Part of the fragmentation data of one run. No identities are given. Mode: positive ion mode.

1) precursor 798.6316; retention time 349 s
mz = 57.0706 59.0498 74.0971 95.9054 157.9563 311.2951 343.7844 573.7032
height = 11 4 100 2 3 8 3 3

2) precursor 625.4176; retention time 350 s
mz = 74.0971 75.1003 147.1857 183.1625 185.1595 303.3266
height = 100 4 8 23 34 3

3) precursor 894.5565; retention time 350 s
mz = 74.0971 147.1855 183.1624 184.1657 185.1594 292.2271 294.2251 401.2942 403.2909 405.2854
height = 89 15 100 4 33 8 6 16 23 4

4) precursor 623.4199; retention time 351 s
mz = 74.0970 75.1004 147.1857 183.1623 185.1593
height = 100 2 9 44 28

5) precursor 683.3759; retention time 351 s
mz = 59.0499 74.0970 96.0788 132.0553 134.0521 183.1621 185.1588 205.1449 218.0388 243.1178
height = 16 96 16 100 94 20 17 17 42 21

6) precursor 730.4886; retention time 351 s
mz = 74.0971 147.1856 183.1623 185.1594 292.2278 294.2260 401.2928 403.2916
height = 100 13 89 18 5 2 2 2

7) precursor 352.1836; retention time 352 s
mz = 57.0707 74.0971 96.0788 132.0552 134.0520 303.3288
height = 2 100 17 45 20 6

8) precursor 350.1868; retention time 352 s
mz = 57.0705 74.0971 96.0788 132.0552 303.3089 303.3450
height = 2 100 17 65 3 3

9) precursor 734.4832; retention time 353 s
mz = 74.0970 75.1004 147.1857 183.1623 184.1660 185.1593 294.2226
height = 100 3 13 55 3 51 4

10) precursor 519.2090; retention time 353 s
mz = 57.0706 59.0497 74.0971 183.1618 237.8814 303.3380 330.7611 354.7385 452.9536
height = 6 21 100 17 6 9 5 7 7

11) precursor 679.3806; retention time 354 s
mz = 74.0970 96.0786 132.0552 134.0522 183.1624 205.1440 218.0014 241.1208 350.1873 352.1830
height = 59 7 100 23 23 16 12 13 10 9

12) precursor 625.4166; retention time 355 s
mz = 59.0499 74.0970 75.1004 147.1854 183.1623 185.1593 218.2128 218.2383
height = 10 100 4 10 28 34 3 6

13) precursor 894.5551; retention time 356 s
mz = 74.0971 147.1861 183.1623 185.1592 292.2282 294.2271 401.2924 403.2409 403.2915 405.2899
height = 72 13 100 31 12 5 14 5 33 6

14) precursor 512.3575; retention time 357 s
mz = 57.0706 74.0971 89.0602 133.0855 147.1851 183.1623 185.1590 303.3327
height = 3 100 12 6 7 27 9 5

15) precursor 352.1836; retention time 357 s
mz = 74.0971 96.0789 132.0552 134.0522 218.1080 303.3350
height = 100 17 45 27 8 3

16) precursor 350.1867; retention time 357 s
mz = 74.0971 96.0788 132.0552 219.9199
height = 100 16 68 7

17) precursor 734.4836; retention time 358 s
mz = 74.0971 75.1003 147.1857 183.1625 184.1654 185.1594 186.1620 294.2250 303.3350 405.2892
height = 100 3 13 54 4 54 2 4 2 3

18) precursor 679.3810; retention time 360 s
mz = 74.0971 96.0788 132.0552 134.0520 183.1627 205.1441 220.1189 241.1207 243.1189 352.1836
height = 61 6 100 13 19 14 8 14 6 11

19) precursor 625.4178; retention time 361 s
mz = 74.0970 80.9482 92.1142 147.1852 183.1625 185.1592 303.3109 303.3463 361.1476
height = 100 4 3 9 24 33 3 3 2

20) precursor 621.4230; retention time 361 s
mz = 74.0971 147.1857 183.1624 185.1593 303.3297
height = 100 9 45 11 3

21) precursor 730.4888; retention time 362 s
mz = 74.0971 147.1858 183.1624 185.1592 217.7911 292.2274 401.2930 403.2907
height = 100 12 88 15 5 4 3 2

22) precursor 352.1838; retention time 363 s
mz = 57.0704 74.0970 80.9484 90.9772 96.0787 129.9869 132.0552 134.0521 158.9646 220.7985
height = 3 100 14 12 16 2 39 23 3 7

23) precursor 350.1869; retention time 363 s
mz = 74.0971 96.0788 132.0552 155.0598 160.8815 221.1550 231.8327 303.3279 323.9239
height = 100 18 72 2 2 2 2 6 3

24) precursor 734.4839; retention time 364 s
mz = 74.0971 147.1855 183.1623 185.1594 219.1238 219.1499 294.2252 303.3362 520.7358
height = 100 16 51 49 8 5 3 4 3

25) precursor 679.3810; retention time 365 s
mz = 59.0498 74.0970 132.0553 134.0517 183.1618 205.1438 241.1192 273.8610 303.3223 352.1849
height = 11 76 100 19 21 15 9 7 10 10

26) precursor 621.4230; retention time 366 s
mz = 74.0971 147.1853 183.1624 185.1593 303.3217
height = 100 9 49 11 6

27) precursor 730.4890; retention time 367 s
mz = 74.0970 80.9483 147.1855 183.1624 185.1592 216.9231 223.9637 292.2286 401.2935 403.2921
height = 100 2 13 98 15 3 3 5 3 3

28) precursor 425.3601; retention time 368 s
mz = 53.9651 79.9209 80.9479 133.8342 303.3403 345.7441 425.3605
height = 5 5 5 5 7 6 100

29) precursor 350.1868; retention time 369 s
mz = 54.9741 57.0706 74.0971 96.0787 118.0767 132.0552 140.8931 217.8809 217.9063 303.3188
height = 3 3 100 16 3 64 3 5 14 4

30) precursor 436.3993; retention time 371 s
mz = 57.0704 74.0970 96.9222 303.3378
height = 10 100 8 11

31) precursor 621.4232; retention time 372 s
mz = 57.0706 74.0970 147.1860 183.1624 185.1594 303.3175 323.7330 354.0357 459.2716 621.4173
height = 3 100 10 51 13 9 2 3 3 5

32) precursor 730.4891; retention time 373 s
mz = 74.0971 147.1857 183.1626 185.1595 196.8641 216.9224 223.9603 292.2279 507.6650 524.0435
height = 100 12 65 14 4 7 5 4 4 4

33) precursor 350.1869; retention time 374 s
mz = 74.0971 78.1005 96.0785 132.0551 196.9445 217.8952 229.0737 303.3299
height = 100 4 15 55 4 26 4 7

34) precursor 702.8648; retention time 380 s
mz = 89.0603 90.9773 124.8516 129.9879 158.9642 217.8934 226.9516 303.3264 521.7919
height = 10 72 6 12 78 36 100 7 6

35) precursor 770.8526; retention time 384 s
mz = 59.0498 90.9772 129.9875 158.9643 226.9518 303.3160 303.3480
height = 5 57 8 56 100 8 6

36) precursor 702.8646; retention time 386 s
mz = 89.0601 90.9772 129.9876 158.9643 217.8855 217.9112 226.9516 226.9768 303.3345 362.9229
height = 7 73 8 67 18 7 100 6 6 5

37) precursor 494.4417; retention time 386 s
mz = 52.5655 57.0704 61.2128 74.0971 81.6270 94.5153 120.5513 217.6880 303.3243
height = 5 9 4 100 5 5 5 35 11

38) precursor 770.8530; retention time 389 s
mz = 90.9772 129.9874 158.9642 226.9516 265.9590 303.3461 362.9256 543.4984 624.1794 723.2300
height = 61 9 65 100 4 16 12 5 5 5

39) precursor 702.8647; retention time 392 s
mz = 59.0497 89.0599 90.9772 129.9873 158.9642 218.0709 226.9516 249.0167 303.3229 362.9249
height = 5 5 63 7 57 16 100 3 3 5

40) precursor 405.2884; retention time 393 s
mz = 74.0971 80.9482 82.9455 90.9772 183.1624 185.1596 254.0536 303.3300
height = 100 8 10 6 5 7 4 7

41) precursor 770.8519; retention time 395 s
mz = 80.9485 90.9772 100.9466 129.9874 158.9644 218.1241 226.9516 294.9399 362.9270 525.3093
height = 7 67 4 8 58 4 100 5 10 4

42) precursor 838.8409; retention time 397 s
mz = 59.0499 74.0970 90.9773 129.9879 158.9641 226.9515 294.9366 303.3325 362.9259 430.9127
height = 7 6 48 5 56 100 5 13 16 5

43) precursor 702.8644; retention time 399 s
mz = 59.0497 80.9480 89.0600 90.9771 129.9873 158.9643 210.0989 226.9516 362.9260 648.8001
height = 5 2 4 68 5 65 2 100 5 2

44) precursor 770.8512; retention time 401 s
mz = 90.9772 129.9878 158.9642 210.0682 226.9515 265.9611 274.2076 294.9378 362.9259
height = 62 7 54 3 100 3 3 4 12

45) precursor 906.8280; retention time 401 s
mz = 90.9772 129.9875 158.9640 216.9229 226.9516 265.9641 362.9262 378.0553 430.9127 649.1387
height = 55 6 57 5 100 5 19 4 6 4

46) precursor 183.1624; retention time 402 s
mz = 57.0706 72.9376 74.0971 113.9641 131.9744 159.9688
height = 10 5 100 11 5 3

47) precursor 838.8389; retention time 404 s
mz = 90.9772 129.9877 158.9641 226.9514 294.9373 362.9262 388.0652 430.9128 590.5433
height = 48 4 57 100 5 21 3 5 4

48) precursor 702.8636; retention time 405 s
mz = 89.0598 90.9771 129.9872 158.9642 226.9515 294.9377 303.3330 362.9250 668.1961
height = 3 71 5 60 100 3 5 5 2

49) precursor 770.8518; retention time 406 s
mz = 59.0497 90.9772 129.9877 131.9549 158.9641 226.9516 259.7935 265.9604 303.3418 362.9242
height = 3 59 4 2 49 100 3 3 9 8

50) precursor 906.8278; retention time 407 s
mz = 90.9772 158.9641 226.9514 265.9632 266.8207 285.7661 316.2805 362.9259 430.9140 712.4616
height = 45 46 100 5 4 3 4 20 9 3

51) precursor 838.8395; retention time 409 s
mz = 89.9247 90.9772 129.9874 158.9642 195.0516 226.9515 294.9401 362.9282 403.3306 430.9140
height = 2 47 5 52 3 100 6 16 2 6

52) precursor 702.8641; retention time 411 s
mz = 89.0598 90.9772 129.9874 158.9642 226.9516 303.3397 362.9249
height = 3 70 3 60 100 3 5

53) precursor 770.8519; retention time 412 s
mz = 90.9772 129.9876 158.9642 226.9517 265.9623 294.9385 303.3376 362.9269
height = 66 5 60 100 3 3 9 10

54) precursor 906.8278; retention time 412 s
mz = 74.0968 90.9772 152.0909 158.9640 226.9516 265.9585 303.3104 362.9252 430.9136 483.1469
height = 4 42 3 47 100 4 4 23 11 3

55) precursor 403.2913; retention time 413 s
mz = 51.0297 74.0970 80.9485 82.9453 83.9820 90.9775 129.9880 183.1618
height = 3 100 23 9 3 7 7 6

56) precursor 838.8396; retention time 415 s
mz = 74.0969 90.9772 129.9880 158.9644 226.9130 226.9516 294.9378 362.9250 430.9102 737.4732
height = 2 49 3 45 3 100 4 17 5 2

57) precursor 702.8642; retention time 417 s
mz = 89.0600 90.9771 129.9874 158.9642 226.9514 294.9375 303.3220 362.9232
height = 2 82 4 61 100 3 3 7

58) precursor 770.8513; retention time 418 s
mz = 90.9771 158.9641 226.9515 294.9382 303.3064 303.3493 362.9267
height = 61 57 100 4 4 5 9

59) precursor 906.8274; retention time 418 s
mz = 74.0967 90.9771 97.0435 129.9878 147.8880 158.9642 226.9515 294.9399 362.9258 430.9127
height = 4 46 3 4 3 56 100 8 21 9

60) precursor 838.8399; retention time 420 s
mz = 90.9772 129.9875 158.9641 217.9234 217.9492 226.9515 294.9373 303.3176 362.9271 430.9120
height = 46 3 48 9 4 100 4 2 20 6

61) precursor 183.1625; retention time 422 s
mz = 56.9429 57.0707 72.9378 74.0970 90.9479 113.9641 131.9744 159.9693
height = 3 10 7 100 3 15 7 3

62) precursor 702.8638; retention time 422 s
mz = 90.9772 129.9878 158.9641 226.9515 294.9397 303.3224 362.9287
height = 67 3 61 100 2 3 5

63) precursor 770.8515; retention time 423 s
mz = 90.9772 129.9877 158.9642 226.9313 226.9515 294.9379 362.9259
height = 67 4 55 2 100 3 10

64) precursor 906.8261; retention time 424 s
mz = 66.0154 90.9772 99.0171 129.9876 158.9643 226.9516 294.9380 362.9272 430.9129 609.5903
height = 2 42 2 5 49 100 4 19 7 2

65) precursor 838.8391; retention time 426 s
mz = 90.9771 129.9877 158.9643 217.8992 226.9516 294.9390 303.3351 362.9272 430.9130
height = 45 3 50 9 100 5 3 17 7

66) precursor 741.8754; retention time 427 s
mz = 59.0499 62.9824 90.9771 129.9877 158.9648 197.9746 198.9561 219.8038 226.9515 265.9623
height = 8 15 60 100 50 16 7 19 78 94

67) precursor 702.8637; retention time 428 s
mz = 89.0602 90.9771 129.9875 158.9642 220.1752 220.2014 226.9515 294.9379 362.9242
height = 2 71 3 63 2 2 100 3 4

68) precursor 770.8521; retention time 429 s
mz = 90.9772 129.9876 158.9642 226.9516 294.9402 303.3175 362.9282
height = 61 3 56 100 5 6 9

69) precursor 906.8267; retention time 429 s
mz = 90.9772 129.9876 158.9642 226.9516 265.9633 294.9383 303.3152 303.3477 362.9267 430.9123
height = 45 4 44 100 4 7 3 3 23 10

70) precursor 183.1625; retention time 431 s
mz = 57.0706 65.9182 68.9515 71.0611 72.9378 74.0971 113.9640 118.9675 131.9744 159.9687
height = 8 2 3 4 6 100 11 3 9 6

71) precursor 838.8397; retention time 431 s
mz = 90.9772 129.9876 158.9641 222.1447 226.9516 294.9392 362.9267 430.9108
height = 47 3 49 3 100 5 18 6

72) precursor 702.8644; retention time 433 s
mz = 90.9772 158.9642 226.9516 362.9275
height = 67 63 100 4

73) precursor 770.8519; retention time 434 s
mz = 90.9772 129.9879 158.9642 217.2479 226.9516 294.9389 303.3251 362.9256
height = 62 3 56 9 100 3 3 10

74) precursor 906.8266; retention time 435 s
mz = 74.0967 90.9772 129.9877 158.9643 226.9517 265.9610 294.9385 362.9269 430.9162
height = 3 46 4 54 100 2 5 21 10

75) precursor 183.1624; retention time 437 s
mz = 57.0706 72.9379 74.0971 90.9475 113.9640 131.9747 132.1279 159.9694
height = 7 9 100 4 19 9 4 7

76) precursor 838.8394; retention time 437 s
mz = 90.9772 129.9872 158.9641 226.9515 294.9388 303.3098 303.3517 362.9266 430.9129
height = 43 3 47 100 6 4 2 17 6

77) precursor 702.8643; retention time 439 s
mz = 90.9772 129.9875 158.9642 226.9515 294.9391 303.3293 362.9277
height = 73 3 63 100 3 2 6

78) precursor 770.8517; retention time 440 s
mz = 90.9772 129.9874 158.9641 226.9515 294.9386 303.3450 362.9268
height = 61 3 57 100 3 3 10

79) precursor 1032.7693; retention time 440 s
mz = 80.9484 90.9772 158.9644 216.9227 226.9514 303.3301 352.8999 362.9256 420.8834 430.9104
height = 30 47 53 62 100 11 34 14 37 12

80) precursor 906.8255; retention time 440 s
mz = 90.9772 129.9878 158.9641 226.9515 294.9383 303.3375 362.9273 430.9139
height = 50 4 50 100 5 9 20 8

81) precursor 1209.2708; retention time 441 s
mz = 90.9772 158.9638 216.9245 226.9516 265.9622 784.7366 1209.2703
height = 11 9 9 20 8 4 100

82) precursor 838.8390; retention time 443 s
mz = 90.9771 158.9643 226.9515 294.9386 362.9260 430.9133
height = 49 45 100 5 19 4

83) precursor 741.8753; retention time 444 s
mz = 59.0496 62.9824 90.9771 129.9878 158.9643 166.8130 197.9747 226.9515 265.9620 303.3329
height = 11 11 73 100 49 7 21 90 99 23

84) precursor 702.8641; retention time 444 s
mz = 90.9772 158.9642 226.9516 294.9393 362.9263
height = 72 59 100 2 5

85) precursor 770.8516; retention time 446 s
mz = 90.9772 158.9641 226.9516 294.9379 303.3319 362.9268
height = 57 56 100 4 4 8

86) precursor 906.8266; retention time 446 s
mz = 90.9772 129.9874 158.9641 226.9516 265.9621 294.9398 303.3150 362.9261 430.9121
height = 43 4 54 100 3 6 7 23 8

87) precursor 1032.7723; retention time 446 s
mz = 80.9483 90.9771 158.9645 216.9226 218.2689 226.9516 303.3246 352.8979 362.9252 420.8843
height = 24 40 45 57 25 100 11 25 16 27

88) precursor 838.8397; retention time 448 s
mz = 90.9772 158.9642 226.9515 294.9379 303.3280 362.9267 430.9136
height = 47 54 100 5 7 18 5

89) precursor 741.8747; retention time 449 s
mz = 62.9822 90.9772 129.9878 158.9640 197.9745 218.1262 218.1517 226.9517 265.9626 303.3380
height = 15 70 100 50 28 9 22 67 93 8

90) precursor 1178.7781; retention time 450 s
mz = 90.9773 129.9879 158.9642 226.9516 294.9396 303.3349 362.9264 430.9139 498.9014 566.8840
height = 24 3 37 100 4 5 27 23 6 4

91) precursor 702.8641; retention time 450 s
mz = 90.9772 158.9642 226.9516 294.9392 303.3281 362.9267
height = 72 64 100 3 3 4

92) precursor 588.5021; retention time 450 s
mz = 57.0706 74.0971 155.9565 303.3145 303.3466 405.9632
height = 12 100 6 9 5 5

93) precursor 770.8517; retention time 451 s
mz = 90.9772 129.9873 158.9641 226.9516 294.9394 303.3444 362.9257 430.9126
height = 67 3 57 100 5 3 11 2

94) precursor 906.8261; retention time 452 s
mz = 90.9772 129.9877 158.9641 226.9515 226.9892 294.9395 303.3145 303.3564 362.9270 430.9138
height = 40 2 44 100 2 4 4 2 19 8

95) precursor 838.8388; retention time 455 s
mz = 80.9485 90.9772 158.9642 216.9223 226.9516 294.9383 362.9264 430.9145
height = 4 45 46 4 100 6 19 6

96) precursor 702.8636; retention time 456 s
mz = 80.9484 90.9771 100.9492 110.9395 158.9641 178.0783 216.9225 226.9515 362.9254 469.9959
height = 21 99 3 3 66 3 15 100 5 3

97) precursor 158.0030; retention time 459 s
mz = 72.0815 75.9361 78.9976 97.0081 106.9923 120.0238 125.0027 130.0082 134.9720 148.0185
height = 2 2 11 32 26 2 100 2 3 8

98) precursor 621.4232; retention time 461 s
mz = 54.9403 74.0971 147.1853 183.1622 185.1593 313.3710
height = 5 100 10 45 8 5

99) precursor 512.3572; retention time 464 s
mz = 74.0971 147.1855 183.1629 185.1590 303.3350 483.8438 487.3222
height = 100 9 30 12 8 4 5

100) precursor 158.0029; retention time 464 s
mz = 72.0815 78.9976 97.0081 106.9924 113.0603 125.0027 148.0185
height = 4 11 33 27 4 100 6

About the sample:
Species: Bacillus subtilis
Treatment: sulfamethoxazole
Dataset: ChemProp2-Xenobiotic Metabolism
Keywords: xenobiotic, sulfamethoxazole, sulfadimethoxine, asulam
